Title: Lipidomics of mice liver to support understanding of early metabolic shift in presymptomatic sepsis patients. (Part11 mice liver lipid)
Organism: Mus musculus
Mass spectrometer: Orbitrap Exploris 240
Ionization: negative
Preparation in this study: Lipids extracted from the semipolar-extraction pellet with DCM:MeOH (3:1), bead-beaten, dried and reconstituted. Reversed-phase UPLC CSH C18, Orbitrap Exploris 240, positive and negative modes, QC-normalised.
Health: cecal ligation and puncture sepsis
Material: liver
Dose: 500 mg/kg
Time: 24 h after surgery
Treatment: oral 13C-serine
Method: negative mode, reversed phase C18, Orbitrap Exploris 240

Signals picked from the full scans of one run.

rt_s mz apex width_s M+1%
610 1164.514 1.2e5 19 -
611 1158.495 2.0e5 17 -
611 1086.497 1.1e5 19 75
611 1080.478 6.2e4 16 60
611 1180.484 5.9e4 18 -
611 1030.160 5.6e4 10 -
611 1098.531 1.0e5 15 -
611 1013.560 9.6e4 14 -
611 212.946 6.6e4 29 -
612 784.511 6.0e4 14 53
612 460.104 5.9e4 20 -
613 252.997 2.9e5 39 -
613 228.960 2.3e5 43 -
613 924.594 1.2e5 13 -
613 313.054 1.1e5 14 -
613 1102.476 7.4e4 18 -
613 467.190 6.9e4 30 -
613 1025.161 2.8e5 13 88
613 203.978 6.5e4 32 -
613 986.566 6.3e4 11 59
613 846.576 5.8e4 9 -
614 211.949 8.3e4 41 -
615 261.892 1.3e5 13 -
615 321.904 7.8e4 14 -
615 303.939 5.6e4 9 -
615 378.918 1.2e5 10 -
616 226.966 7.8e4 14 -
617 288.936 2.2e5 14 17
617 310.931 1.6e5 12 -
617 508.876 1.1e5 10 -
617 638.834 6.9e4 10 -
617 372.901 1.7e5 12 -
617 294.885 1.1e5 9 -
617 434.872 1.1e5 13 -
617 570.846 9.7e4 10 -
617 248.900 9.3e4 12 -
617 736.528 5.8e4 12 -
618 502.859 9.6e4 16 -
618 274.960 8.4e4 12 -
618 576.863 6.4e4 10 -
618 246.965 5.8e4 10 -
619 242.943 3.4e5 14 -
619 205.840 2.1e5 13 -
619 440.889 2.0e5 12 -
619 263.889 9.2e4 10 -
619 209.834 7.2e4 10 -
619 218.817 6.0e4 9 -
619 228.846 5.9e4 5 -
620 207.837 2.2e5 16 -
620 215.868 2.2e5 17 -
620 255.822 1.4e5 9 -
620 257.819 1.3e5 9 -
620 229.921 1.3e5 13 -
620 917.186 8.6e4 7 -
620 918.186 8.5e4 5 -
620 344.885 6.7e4 6 -
621 494.106 1.3e5 12 -
621 223.840 8.3e4 14 -
621 348.984 7.4e4 18 -
621 231.871 6.2e4 27 -
621 1152.402 5.7e4 4 -
621 502.138 1.9e5 14 33
621 271.921 1.0e5 8 -
621 308.908 8.9e4 17 -
621 543.224 7.3e4 14 -
621 1064.488 6.4e4 16 -
622 1224.400 8.6e4 4 -
622 1084.418 6.8e4 6 -
622 789.612 6.8e4 8 -
622 1039.430 5.6e4 4 -
622 1096.447 8.3e4 14 -
622 1049.452 8.0e4 17 92
622 1088.127 6.0e4 4 -
623 1086.130 1.1e5 9 -
623 907.208 1.0e5 8 -
623 514.164 7.5e4 5 -
623 326.187 6.9e4 20 -
623 983.462 6.9e4 14 -
623 790.614 5.8e4 4 -
624 825.500 2.9e5 15 -
624 980.457 1.8e5 16 -
624 312.172 6.0e4 10 -
624 973.437 5.6e4 5 -
624 239.949 2.7e5 3 -
624 966.491 2.4e5 15 -
624 421.226 2.2e5 14 -
624 747.137 1.5e5 8 51
624 1087.126 1.3e5 5 -
624 893.489 1.3e5 13 -
624 1156.413 8.5e4 5 72
624 241.946 7.2e4 6 -
625 953.471 3.0e5 5 -
625 911.464 2.4e5 8 -
625 912.469 2.4e5 12 -
625 235.926 2.3e5 5 -
625 225.897 1.9e5 5 -
625 957.464 1.7e5 5 60
625 1021.458 1.5e5 8 90
625 986.473 1.1e5 16 -
625 299.919 8.7e4 5 -
625 1174.150 8.4e4 9 -
625 908.206 8.4e4 9 -
625 522.195 7.6e4 12 -
625 1017.498 7.4e4 5 -
625 924.456 6.9e4 10 -
625 449.312 6.9e4 12 -
625 461.116 6.7e4 9 -
626 929.517 2.8e5 12 39
626 954.459 2.6e5 14 51
626 901.523 2.4e5 10 -
626 491.359 2.4e5 13 40
626 918.487 2.2e5 14 -
626 767.634 2.0e5 12 -
626 904.521 1.8e5 14 -
626 981.466 1.5e5 14 -
626 1048.445 1.5e5 16 -
626 817.157 1.4e5 10 -
626 1100.460 1.4e5 18 -
626 970.438 1.3e5 16 -
626 818.159 1.2e5 9 -
626 819.156 1.1e5 7 -
626 888.470 1.0e5 15 -
626 909.472 1.0e5 14 -
626 966.192 9.7e4 4 86
626 922.462 9.3e4 12 -
626 1085.128 9.0e4 9 -
626 840.470 8.4e4 12 -
626 212.911 8.3e4 14 -
626 227.495 7.9e4 11 -
626 766.681 7.5e4 10 -
626 1044.434 6.8e4 14 -
626 1155.409 6.3e4 7 -
626 970.501 2.7e5 16 81
626 1027.455 2.1e5 14 49
626 852.514 2.1e5 14 25
626 1155.132 8.7e4 12 -
626 265.148 7.6e4 13 -
626 1028.175 7.5e4 9 -
626 967.494 6.9e4 15 90
626 1032.408 5.7e4 7 -
627 203.087 3.3e5 12 -
627 826.496 3.1e5 14 -
627 1051.249 2.6e5 11 -
627 224.027 2.4e5 8 -
627 1047.240 1.8e5 7 45
627 203.074 1.4e5 12 -
627 277.184 8.2e4 16 -
627 291.200 7.7e4 15 -
627 949.458 7.5e4 14 -
627 835.580 7.4e4 12 -
628 948.508 2.7e5 14 59
628 343.995 2.2e5 14 -
628 914.472 2.0e5 12 66
628 1053.249 1.9e5 11 68
628 225.025 1.8e5 8 -
628 829.535 1.8e5 14 -
628 978.495 1.6e5 11 73
628 996.501 1.6e5 12 68
628 942.566 1.3e5 11 60
628 920.463 1.2e5 8 -
628 965.195 8.9e4 8 -
628 1224.399 8.7e4 9 -
628 1116.432 7.8e4 16 -
628 309.174 6.8e4 14 -
628 240.059 2.8e5 9 -
628 1094.442 2.5e5 17 57
628 743.542 1.8e5 16 51
628 982.463 1.3e5 14 -
628 1101.464 1.0e5 16 -
628 1087.423 8.8e4 13 -
628 1121.138 8.4e4 3 -
628 1078.464 8.3e4 17 -
628 1150.128 5.9e4 8 -
629 1104.111 3.4e5 14 80
629 241.057 2.1e5 9 -
629 201.071 1.5e5 10 -
629 913.480 1.4e5 14 -
629 1154.131 9.8e4 13 -
629 866.462 8.7e4 14 -
629 1084.414 8.6e4 7 -
629 984.457 6.4e4 14 -
630 1052.250 2.4e5 10 -
630 899.505 1.6e5 12 -
630 1010.476 1.2e5 14 74
630 827.499 1.2e5 12 32
630 1151.130 8.9e4 11 114
630 1168.120 8.5e4 14 -
630 894.485 8.0e4 12 -
630 1111.422 8.0e4 7 -
630 241.946 7.2e4 6 -
630 1038.230 6.3e4 8 -
630 1016.427 6.1e4 16 -
630 1046.239 3.4e5 9 -
630 892.485 2.0e5 16 -
630 919.495 1.5e5 14 -
630 948.456 1.2e5 14 -
630 1175.151 1.0e5 8 97
630 1058.474 1.0e5 14 -
630 1088.427 8.6e4 5 -
630 1141.224 8.2e4 5 -
630 987.480 6.5e4 7 -
631 971.443 1.2e5 4 -
631 830.541 1.2e5 12 -
631 908.466 1.1e5 16 -
631 1016.492 1.1e5 14 -
631 1148.198 8.9e4 9 -
631 1040.230 7.7e4 11 -
631 1069.219 7.5e4 9 -
631 1025.174 7.0e4 5 -
631 543.224 6.9e4 7 -
631 1102.213 6.9e4 6 -
631 211.949 6.4e4 9 -
631 1102.467 6.3e4 5 -
631 1085.417 5.8e4 5 -
631 1178.403 5.6e4 8 -
631 872.492 5.6e4 7 -
632 1128.171 2.1e5 7 -
632 1166.121 1.8e5 7 72
632 229.920 1.8e5 40 -
632 956.456 1.1e5 15 -
632 1153.129 9.9e4 10 -
632 205.988 7.2e4 7 -
632 976.452 7.1e4 8 -
632 308.935 5.7e4 20 -
632 1164.123 1.1e5 15 108
632 1156.411 9.1e4 7 -
632 1038.487 8.3e4 7 -
632 608.330 7.8e4 13 -
632 804.574 6.3e4 6 -
632 1139.143 6.2e4 4 -
633 1033.473 2.2e5 16 -
633 1162.430 1.2e5 18 71
633 1023.451 9.3e4 15 71
634 1145.199 1.6e5 11 104
634 922.512 1.0e5 10 71
634 1230.417 7.9e4 18 68
634 990.500 7.5e4 9 -
634 348.984 7.1e4 7 -
634 1139.229 6.6e4 8 -
634 1112.419 6.1e4 4 -
634 1038.425 7.8e4 8 -
634 960.473 7.1e4 18 -
635 860.541 1.8e5 9 59
636 652.513 7.6e4 8 40
636 259.816 5.6e4 71 -
636 255.822 1.5e5 155 -
636 271.921 5.7e4 11 -
637 221.842 3.2e5 157 -
637 207.837 3.1e5 154 -
637 215.868 2.6e5 42 -
637 217.866 1.8e5 33 -
637 864.611 1.1e5 13 52
637 209.834 1.1e5 65 -
637 231.918 9.4e4 46 -
638 574.497 1.0e5 10 44
639 584.526 1.8e5 11 55
639 601.516 6.9e4 10 43
644 804.553 8.6e4 13 55
647 868.606 8.0e4 14 -
650 261.892 1.4e5 157 -
650 778.338 1.2e5 9 48
650 764.580 7.2e4 14 49
650 705.512 5.8e4 8 55
651 776.341 1.0e5 10 51
651 773.500 7.3e4 7 39
652 818.592 2.4e5 14 58
652 263.889 8.4e4 155 -
652 930.456 7.6e4 13 -
652 543.224 5.8e4 15 -
652 607.328 1.9e5 19 -
652 862.487 1.1e5 12 -
652 1002.454 1.0e5 12 56
652 565.281 8.9e4 19 39
652 203.087 8.8e4 10 -
652 1138.430 7.0e4 13 -
652 246.965 6.6e4 15 -
652 894.487 6.5e4 14 69
652 868.485 6.2e4 11 57
652 1071.445 5.9e4 13 -
653 940.483 3.5e5 11 49
653 878.513 2.7e5 11 53
653 252.997 1.9e5 35 -
653 1008.470 1.6e5 11 52
653 254.957 1.3e5 42 -
653 777.473 1.1e5 9 49
653 826.500 1.0e5 11 -
653 925.597 9.3e4 12 37
653 491.359 8.6e4 12 -
653 946.438 5.9e4 12 -
654 800.497 1.7e5 12 49
654 494.106 1.2e5 40 -
654 274.960 8.4e4 19 -
654 1076.459 7.6e4 12 -
654 313.054 6.6e4 53 -
654 992.581 6.2e4 11 -
654 840.507 1.4e5 11 50
654 1070.441 9.5e4 12 -
654 986.564 8.6e4 12 56
654 998.445 5.6e4 15 60
655 946.501 1.1e5 10 59
655 827.512 9.0e4 11 46
656 924.594 1.7e5 14 -
656 904.508 9.7e4 15 -
656 308.907 8.5e4 157 -
656 204.974 1.5e5 154 -
656 972.494 6.2e4 12 -
657 750.544 3.3e5 11 -
657 223.840 6.3e4 150 -
657 1054.552 6.1e4 13 -
658 257.819 1.4e5 157 -
658 769.557 1.3e5 13 33
659 751.547 1.6e5 11 23
660 842.531 9.9e4 11 54
662 297.869 6.2e4 153 -
664 790.596 1.2e5 19 -
667 791.600 6.5e4 18 26
668 352.854 5.9e4 4 -
672 844.606 1.4e5 17 56
673 868.606 3.1e5 13 58
683 977.152 7.4e4 9 -
683 743.139 6.5e4 13 -
689 200.859 9.1e4 3 -
689 840.611 6.6e4 12 57
692 800.340 1.3e5 11 61
694 780.554 3.2e5 15 56
694 776.559 1.8e5 13 49
694 801.473 6.3e4 10 56
699 446.846 6.2e4 129 -
700 372.901 2.3e5 182 -
700 200.859 9.6e4 4 -
700 912.594 9.3e4 13 64
704 836.540 5.7e4 12 -
710 378.858 6.7e4 127 -
712 882.622 2.1e5 14 58
715 818.531 8.1e4 12 -
717 316.887 7.1e4 153 -
719 803.628 2.9e5 14 66
719 816.612 1.6e5 15 -
719 906.622 1.0e5 13 73
720 829.643 2.2e5 13 58
722 776.559 8.6e4 15 55
722 817.615 8.2e4 15 31
722 848.543 8.0e4 12 48
723 1013.200 5.8e4 9 51
726 1011.201 6.3e4 11 83
727 806.592 2.0e5 15 55
728 700.804 5.9e4 127 -
735 456.862 6.4e4 68 -
735 278.908 6.0e4 95 -
736 570.846 1.6e5 161 -
736 766.539 1.2e5 3 -
736 218.817 1.1e5 18 -
736 242.898 8.5e4 92 -
736 244.895 6.0e4 95 -
738 486.882 6.2e4 126 -
739 418.894 6.3e4 127 -
742 200.859 1.1e5 5 -
742 228.846 8.5e4 116 -
742 225.798 6.2e4 5 -
742 352.854 6.1e4 6 -
742 305.936 5.9e4 30 -
745 321.904 1.0e5 169 -
746 299.866 5.9e4 154 -
746 726.544 1.8e5 14 48
746 554.869 6.3e4 151 -
747 424.911 7.0e4 155 -
748 901.597 1.9e5 15 -
748 776.341 8.5e4 10 -
748 752.560 8.0e4 12 48
749 855.659 3.2e5 14 57
749 778.338 9.1e4 12 -
749 1044.127 1.1e5 10 83
749 1047.125 9.1e4 11 99
749 271.921 5.7e4 11 -
750 1054.157 6.8e4 10 86
750 1098.539 6.4e4 17 -
750 757.558 6.3e4 12 38
751 1035.230 3.5e5 10 91
751 900.594 3.1e5 16 -
751 962.564 1.6e5 16 -
751 968.580 1.1e5 14 62
751 822.578 1.0e5 16 50
751 512.166 6.0e4 17 -
751 1046.124 1.3e5 9 -
751 1030.552 1.0e5 13 60
752 756.554 1.2e5 13 -
752 829.644 6.6e4 13 52
753 902.601 6.0e4 14 -
754 963.567 1.0e5 16 -
758 632.817 5.6e4 119 -
761 1079.188 7.0e4 15 -
762 1012.201 8.3e4 12 90
763 1003.170 7.8e4 12 63
763 1001.171 5.7e4 11 -
763 239.949 1.5e5 3 -
763 352.854 1.2e5 2 -
763 225.897 1.2e5 5 -
763 361.889 1.1e5 3 -
763 500.785 7.4e4 3 -
763 313.968 7.2e4 3 -
